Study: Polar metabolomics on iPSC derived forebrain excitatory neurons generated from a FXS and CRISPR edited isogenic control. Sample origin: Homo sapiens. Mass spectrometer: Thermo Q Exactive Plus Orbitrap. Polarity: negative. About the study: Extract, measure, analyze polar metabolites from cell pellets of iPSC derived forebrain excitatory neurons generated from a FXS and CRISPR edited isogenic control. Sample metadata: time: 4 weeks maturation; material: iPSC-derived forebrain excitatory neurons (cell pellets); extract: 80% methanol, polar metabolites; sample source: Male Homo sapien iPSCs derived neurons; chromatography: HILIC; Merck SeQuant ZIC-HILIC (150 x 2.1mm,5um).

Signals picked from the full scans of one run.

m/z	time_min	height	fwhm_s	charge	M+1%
197.021	8.16	1.2e5	13	-	-
242.080	8.16	8.6e4	14	-	-
142.040	8.16	7.8e4	23	-	-
135.030	8.16	7.4e4	6	-	-
192.988	8.16	6.8e4	9	-	-
172.051	8.18	5.7e4	22	-	-
310.115	8.21	1.4e5	10	1	14
242.052	8.21	9.9e4	19	-	-
132.019	8.21	6.6e4	23	-	-
117.074	8.21	5.0e4	104	-	-
137.046	8.21	4.4e4	9	-	-
97.003	8.21	3.0e4	6	-	-
368.109	8.21	3.6e4	17	1	21
155.035	8.23	1.3e5	14	-	-
196.062	8.23	1.3e5	22	-	-
117.020	8.23	1.2e5	9	-	-
89.013	8.23	1.1e5	14	-	-
158.035	8.23	9.4e4	32	-	-
152.046	8.23	8.5e4	12	-	-
96.976	8.23	8.1e4	39	-	-
185.046	8.23	8.0e4	25	-	-
132.039	8.23	7.1e4	13	-	-
118.004	8.23	6.5e4	29	-	-
249.089	8.23	5.1e4	3	-	-
222.078	8.23	5.1e4	4	-	-
254.105	8.23	4.8e4	4	-	-
167.107	8.23	4.8e4	55	-	-
103.039	8.23	4.6e4	20	-	-
152.995	8.23	4.2e4	7	-	-
201.040	8.23	4.0e4	13	-	-
240.100	8.23	3.8e4	9	-	-
108.044	8.23	3.8e4	59	-	-
221.104	8.23	3.5e4	4	-	-
280.095	8.23	3.5e4	7	-	-
139.006	8.23	3.4e4	29	-	-
235.074	8.23	3.2e4	9	-	-
256.085	8.23	3.2e4	4	-	-
366.109	8.24	6.6e4	19	-	-
143.034	8.26	7.0e4	36	-	-
349.162	8.26	4.1e4	13	1	10
71.012	8.28	1.6e5	25	-	-
346.056	8.28	1.3e5	11	-	-
112.050	8.28	9.5e4	38	-	-
112.984	8.28	4.6e4	29	-	-
133.991	8.28	3.7e4	7	-	-
108.032	8.28	3.7e4	13	-	-
95.013	8.28	3.5e4	10	-	-
125.023	8.30	4.7e4	30	-	-
128.071	8.30	3.3e4	17	-	-
197.057	8.33	3.1e4	6	-	-
286.102	8.33	6.2e4	13	1	10
117.020	8.35	7.0e4	10	-	-
94.040	8.35	3.9e4	19	-	-
126.018	8.35	3.6e4	32	-	-
131.045	8.38	1.4e5	6	-	-
135.970	8.38	6.6e4	64	-	-
146.058	8.38	5.8e4	13	-	-
103.002	8.38	5.3e4	20	-	-
106.980	8.38	5.0e4	58	-	-
167.057	8.38	4.3e4	62	-	-
241.012	8.38	3.9e4	19	-	-
230.039	8.40	2.0e5	14	1	9
115.002	8.40	9.3e4	19	-	-
322.113	8.40	8.1e4	14	1	7
208.984	8.40	6.9e4	13	-	-
79.956	8.40	6.4e4	14	-	-
203.020	8.40	4.2e4	14	-	-
292.059	8.40	2.2e5	10	1	8
271.004	8.40	5.1e4	10	-	-
207.036	8.42	1.0e5	17	-	-
319.027	8.42	7.2e4	11	-	-
218.068	8.42	6.0e4	39	-	-
135.030	8.42	5.6e4	7	-	-
72.992	8.42	5.4e4	61	-	-
143.035	8.42	5.2e4	13	-	-
137.046	8.42	4.8e4	10	-	-
163.024	8.42	4.2e4	10	-	-
110.071	8.42	3.6e4	20	-	-
108.032	8.42	3.5e4	17	-	-
181.051	8.42	3.3e4	6	-	-
207.088	8.42	3.2e4	22	-	-
357.077	8.42	3.1e4	12	1	9
101.071	8.42	3.1e4	13	-	-
144.019	8.42	3.1e4	10	-	-
335.095	8.43	6.9e4	12	1	9
201.019	8.45	7.9e4	14	-	-
212.057	8.45	4.4e4	7	-	-
107.037	8.45	4.0e4	12	-	-
176.046	8.45	3.8e4	19	-	-
201.089	8.45	3.7e4	10	-	-
271.095	8.45	3.0e4	6	-	-
99.044	8.47	1.7e5	6	-	-
119.043	8.47	3.5e4	9	-	-
158.126	8.47	3.1e4	19	-	-
562.036	8.48	3.2e4	17	1	18
299.097	8.50	1.0e5	11	1	11
175.024	8.50	6.9e4	19	-	-
225.034	8.50	3.3e4	15	-	-
94.037	8.50	3.1e4	28	-	-
273.008	8.55	4.8e4	15	-	-
473.163	8.57	1.6e5	9	1	21
113.034	8.57	1.4e5	20	-	-
95.979	8.57	1.4e5	106	-	-
152.046	8.57	9.8e4	32	-	-
74.992	8.57	9.5e4	62	-	-
134.071	8.57	8.9e4	25	-	-
135.030	8.57	8.8e4	23	-	-
496.179	8.57	8.7e4	17	1	22
144.066	8.57	8.4e4	25	-	-
140.045	8.57	5.7e4	19	-	-
135.019	8.57	5.6e4	20	-	-
165.077	8.57	4.9e4	25	-	-
153.028	8.57	4.6e4	16	-	-
104.024	8.57	4.5e4	6	-	-
149.035	8.57	4.3e4	16	-	-
216.023	8.57	4.1e4	10	-	-
117.055	8.57	4.0e4	28	-	-
84.019	8.57	3.9e4	6	-	-
117.045	8.57	3.9e4	13	-	-
115.014	8.57	3.8e4	17	-	-
153.030	8.57	3.7e4	7	-	-
79.029	8.57	3.7e4	22	-	-
105.018	8.57	3.5e4	10	-	-
220.084	8.57	3.5e4	4	-	-
503.162	8.57	3.2e4	9	1	24
122.966	8.59	4.5e4	16	-	-
115.029	8.59	4.3e4	17	-	-
187.073	8.59	3.8e4	16	-	-
76.003	8.59	3.6e4	10	-	-
122.071	8.59	3.5e4	29	-	-
119.043	8.59	3.2e4	7	-	-
104.034	8.62	2.1e5	4	-	-
116.927	8.62	1.3e5	49	-	-
379.083	8.62	1.1e5	15	1	11
363.091	8.62	8.7e4	13	1	15
156.942	8.62	8.0e4	13	-	-
378.089	8.62	4.3e4	16	-	-
97.003	8.62	4.1e4	13	-	-
180.957	8.62	4.0e4	10	-	-
460.168	8.62	3.2e4	13	-	-
173.957	8.62	3.1e4	15	-	-
162.959	8.64	1.0e5	15	-	-
228.932	8.64	4.9e4	15	-	-
222.915	8.64	4.3e4	9	-	-
196.935	8.64	3.2e4	6	-	-
154.946	8.67	1.5e5	16	-	-
188.093	8.67	5.7e4	16	-	-
272.087	8.67	3.8e4	11	-	-
258.071	8.67	3.3e4	7	-	-
239.068	8.67	3.1e4	13	-	-
194.905	8.69	8.3e4	17	-	-
122.975	8.69	6.1e4	41	-	-
77.968	8.69	5.0e4	13	-	-
227.992	8.69	3.9e4	23	-	-
212.057	8.69	3.5e4	15	-	-
259.013	8.69	3.1e4	15	-	-
168.049	8.69	3.1e4	12	-	-
245.075	8.69	3.0e4	7	-	-
446.152	8.70	1.3e5	7	1	16
328.059	8.72	8.8e4	11	-	-
189.012	8.72	8.8e4	7	-	-
146.965	8.72	6.3e4	15	-	-
189.040	8.72	5.0e4	10	-	-
239.040	8.72	4.7e4	13	-	-
144.027	8.72	4.4e4	13	-	-
232.924	8.72	4.4e4	12	-	-
208.934	8.72	4.3e4	13	-	-
240.871	8.72	3.7e4	19	-	-
140.071	8.72	3.5e4	19	-	-
281.087	8.72	5.2e4	7	-	-
273.992	8.72	3.2e4	7	-	-
208.020	8.74	1.1e5	12	-	-
152.001	8.74	9.6e4	51	-	-
278.001	8.74	8.2e4	6	-	-
159.992	8.74	5.2e4	7	-	-
241.996	8.74	3.3e4	4	-	-
84.019	8.74	3.1e4	7	-	-
231.023	8.74	7.0e4	7	-	-
295.052	8.74	4.7e4	9	-	-
488.163	8.76	8.5e4	6	1	30
196.072	8.76	4.5e4	20	-	-
144.014	8.76	4.1e4	13	-	-
266.005	8.76	3.6e4	12	-	-
78.966	8.76	3.4e4	33	-	-
153.030	8.76	3.2e4	7	-	-
141.066	8.76	3.2e4	10	-	-
128.071	8.76	3.2e4	10	-	-
273.070	8.77	7.8e4	9	-	-
117.020	8.79	1.0e5	9	-	-
107.037	8.79	7.2e4	9	-	-
359.045	8.79	7.1e4	10	1	20
229.084	8.79	6.0e4	10	-	-
147.055	8.79	5.7e4	7	-	-
104.024	8.79	5.6e4	9	-	-
132.039	8.79	5.4e4	26	-	-
273.058	8.79	4.2e4	9	-	-
249.089	8.79	3.7e4	4	1	13
227.068	8.79	3.5e4	4	-	-
100.003	8.79	3.4e4	9	-	-
95.060	8.79	3.1e4	6	-	-
240.100	8.79	3.1e4	4	-	-
294.111	8.79	3.1e4	9	-	-
337.051	8.79	7.0e4	10	-	-
337.063	8.81	1.8e5	9	1	14
146.051	8.81	8.0e4	11	-	-
353.028	8.81	6.3e4	10	1	12
259.019	8.81	5.2e4	6	-	-
146.101	8.81	3.0e4	9	-	-
387.040	8.82	6.0e4	10	1	12
174.113	8.84	1.9e5	7	-	-
173.965	8.84	1.5e5	6	-	-
383.084	8.84	8.5e4	9	1	8
315.069	8.84	6.6e4	10	1	14
273.966	8.84	6.2e4	7	-	-
202.003	8.84	6.1e4	14	-	-
365.046	8.84	4.7e4	9	-	-
405.066	8.84	4.4e4	9	-	-
97.162	8.84	3.5e4	7	-	-
365.058	8.86	1.1e5	10	1	11
331.046	8.86	7.7e4	10	1	8
411.079	8.86	6.8e4	9	-	-
147.042	8.86	5.9e4	14	-	-
393.053	8.86	5.6e4	9	1	10
343.064	8.86	5.4e4	9	1	15
187.024	8.86	4.8e4	17	-	-
181.013	8.86	4.8e4	6	-	-
381.023	8.86	4.1e4	10	1	12
236.015	8.86	3.8e4	6	-	-
326.097	8.86	3.4e4	10	-	-
141.091	8.86	3.1e4	6	-	-
103.058	8.88	1.1e5	14	-	-
247.093	8.88	9.5e4	10	-	-
72.008	8.88	7.4e4	30	-	-
78.965	8.88	3.6e4	20	-	-
132.019	8.91	8.0e4	6	-	-
223.073	8.91	7.5e4	4	-	-
96.992	8.91	5.9e4	14	-	-
186.025	8.91	5.5e4	14	-	-
415.035	8.91	3.9e4	7	-	-
129.038	8.93	1.7e5	17	-	-
196.022	8.93	1.6e5	16	-	-
372.074	8.93	4.9e4	9	-	-
116.006	8.93	4.5e4	19	-	-
158.126	8.93	3.3e4	20	-	-
174.029	8.95	1.9e5	16	-	-
122.984	8.95	1.2e5	6	-	-
185.154	8.95	4.4e4	33	-	-
329.060	8.98	1.8e5	9	1	12
301.065	8.98	1.3e5	10	-	-
351.094	8.98	5.1e4	8	-	-
156.066	8.98	3.7e4	43	-	-
95.960	9.00	1.1e5	16	-	-
245.062	9.00	4.4e4	3	-	-
160.060	9.03	2.2e5	13	1	12
228.064	9.03	7.4e4	15	-	-
168.042	9.05	1.7e5	14	-	-
205.960	9.05	9.5e4	17	-	-
315.096	9.05	3.9e4	13	-	-
151.039	9.05	3.4e4	69	-	-
152.011	9.07	9.5e4	14	-	-
133.026	9.07	5.4e4	13	-	-
187.987	9.07	4.6e4	14	-	-
163.039	9.07	4.3e4	17	-	-
75.007	9.10	2.0e5	16	-	-
171.006	9.10	1.7e5	12	-	-
183.061	9.10	6.6e4	16	-	-
177.040	9.10	6.3e4	26	-	-
520.145	9.10	3.5e4	12	1	17
337.078	9.10	9.1e4	13	-	-
334.126	9.10	3.3e4	14	-	-
134.035	9.12	2.0e5	10	-	-
170.046	9.12	4.4e4	16	-	-
207.955	9.12	3.7e4	13	-	-
132.078	9.12	3.7e4	12	-	-
132.037	9.12	3.6e4	7	-	-
74.992	9.15	8.4e4	14	-	-
194.004	9.15	5.3e4	14	-	-
80.973	9.15	3.8e4	6	-	-
172.009	9.15	3.2e4	13	-	-
280.036	9.17	5.7e4	14	-	-
187.097	9.17	3.0e4	42	-	-
182.047	9.20	6.1e4	14	-	-
218.068	9.20	4.1e4	25	-	-
197.082	9.20	3.6e4	12	-	-
230.068	9.20	3.5e4	13	-	-
170.081	9.20	3.4e4	30	-	-
118.950	9.20	3.4e4	26	-	-
426.023	9.22	1.2e5	15	1	12
106.980	9.22	3.1e4	25	-	-
487.101	9.24	8.9e4	10	1	19
158.071	9.24	5.9e4	36	-	-
195.050	9.24	4.5e4	33	-	-
145.061	9.24	4.4e4	30	-	-
132.867	9.24	3.8e4	38	-	-
110.071	9.24	3.7e4	23	-	-
294.083	9.25	1.6e5	12	1	14
210.078	9.27	1.4e5	26	-	-
216.089	9.27	1.2e5	36	-	-
184.062	9.27	1.2e5	42	-	-
183.067	9.27	1.2e5	36	-	-
158.046	9.27	1.2e5	14	-	-
228.089	9.27	1.2e5	4	-	-
225.089	9.27	1.1e5	12	-	-
174.066	9.27	1.1e5	36	-	-
196.062	9.27	1.1e5	14	-	-
89.013	9.27	9.3e4	13	-	-
119.060	9.27	9.2e4	14	-	-
155.035	9.27	9.1e4	13	-	-
161.082	9.27	8.3e4	36	-	-
237.089	9.27	7.7e4	32	-	-
158.035	9.27	7.6e4	10	-	-
243.100	9.27	7.3e4	11	1	5
159.030	9.27	7.2e4	14	-	-
143.035	9.27	7.0e4	6	-	-
164.082	9.27	6.8e4	28	-	-
199.073	9.27	6.7e4	16	-	-
428.027	9.27	6.7e4	13	-	-
230.104	9.27	6.2e4	4	-	-
151.050	9.27	6.2e4	86	-	-
203.057	9.27	5.9e4	39	-	-
213.078	9.27	5.8e4	45	-	-
165.077	9.27	5.6e4	36	-	-
172.051	9.27	5.3e4	14	-	-
185.046	9.27	5.3e4	36	-	-
176.044	9.27	5.2e4	13	-	-
242.104	9.27	4.9e4	35	-	-
223.073	9.27	4.5e4	26	-	-
115.029	9.27	4.3e4	12	-	-
190.061	9.27	4.1e4	19	-	-
249.089	9.27	4.0e4	3	1	12
108.044	9.27	3.4e4	20	-	-
282.111	9.27	3.3e4	12	-	-
248.079	9.27	3.0e4	6	-	-
429.059	9.27	3.5e4	10	1	14
235.121	9.29	1.3e5	26	-	-
210.028	9.29	1.1e5	12	-	-
73.028	9.32	1.2e5	55	-	-
103.039	9.32	6.1e4	15	-	-
168.990	9.34	6.2e4	12	-	-
232.010	9.34	4.5e4	10	-	-
99.007	9.34	4.3e4	32	-	-
628.058	9.34	3.7e4	13	1	18
167.107	9.34	3.6e4	44	-	-
236.105	9.34	3.4e4	23	-	-
262.908	9.34	3.4e4	13	-	-
203.067	9.34	3.1e4	12	-	-
112.050	9.36	1.1e5	25	-	-
176.057	9.36	5.8e4	35	-	-
188.093	9.36	5.2e4	32	-	-
94.040	9.36	4.5e4	23	-	-
158.054	9.36	3.2e4	12	-	-
119.043	9.36	3.1e4	22	-	-
116.927	9.39	1.4e5	26	-	-
162.959	9.39	1.0e5	16	-	-
212.094	9.39	8.9e4	38	-	-
100.984	9.39	7.9e4	103	-	-
135.067	9.39	6.5e4	39	-	-
208.934	9.39	5.3e4	9	-	-
228.932	9.39	4.6e4	19	-	-
176.082	9.39	4.2e4	36	-	-
232.924	9.39	3.9e4	13	-	-
187.073	9.39	3.6e4	23	-	-
174.954	9.39	3.5e4	15	-	-
240.871	9.39	3.4e4	19	-	-
108.032	9.39	3.2e4	10	-	-
613.141	9.39	3.1e4	12	-	-
213.089	9.41	1.2e5	22	-	-
74.992	9.41	1.1e5	25	-	-
156.942	9.41	8.9e4	19	-	-
166.061	9.41	8.9e4	41	-	-
205.073	9.41	6.3e4	38	-	-
221.154	9.41	6.2e4	26	-	-
173.957	9.41	5.0e4	16	-	-
267.100	9.41	3.7e4	24	-	-
189.041	9.41	3.3e4	25	-	-
154.946	9.44	1.8e5	19	-	-
180.957	9.44	5.7e4	13	-	-
140.965	9.44	4.7e4	16	-	-
219.088	9.44	3.6e4	12	-	-
108.019	9.46	2.1e5	22	-	-
82.040	9.46	2.0e5	42	-	-
93.008	9.46	2.0e5	23	-	-
177.077	9.46	1.6e5	36	-	-
137.035	9.46	1.5e5	39	-	-
116.024	9.46	1.3e5	22	-	-
152.045	9.46	1.0e5	26	-	-
94.003	9.46	9.9e4	10	-	-
108.055	9.46	9.2e4	23	-	-
139.050	9.46	9.1e4	36	-	-
111.008	9.46	8.9e4	17	-	-
150.030	9.46	8.7e4	38	-	-
72.992	9.46	8.7e4	7	-	-
120.019	9.46	8.6e4	12	-	-
135.030	9.46	8.4e4	39	-	-
155.035	9.46	8.0e4	10	-	-
162.078	9.46	7.3e4	36	-	-
203.093	9.46	6.7e4	25	-	-
191.093	9.46	6.6e4	36	-	-
199.062	9.46	6.4e4	17	-	-
138.030	9.46	6.3e4	42	-	-
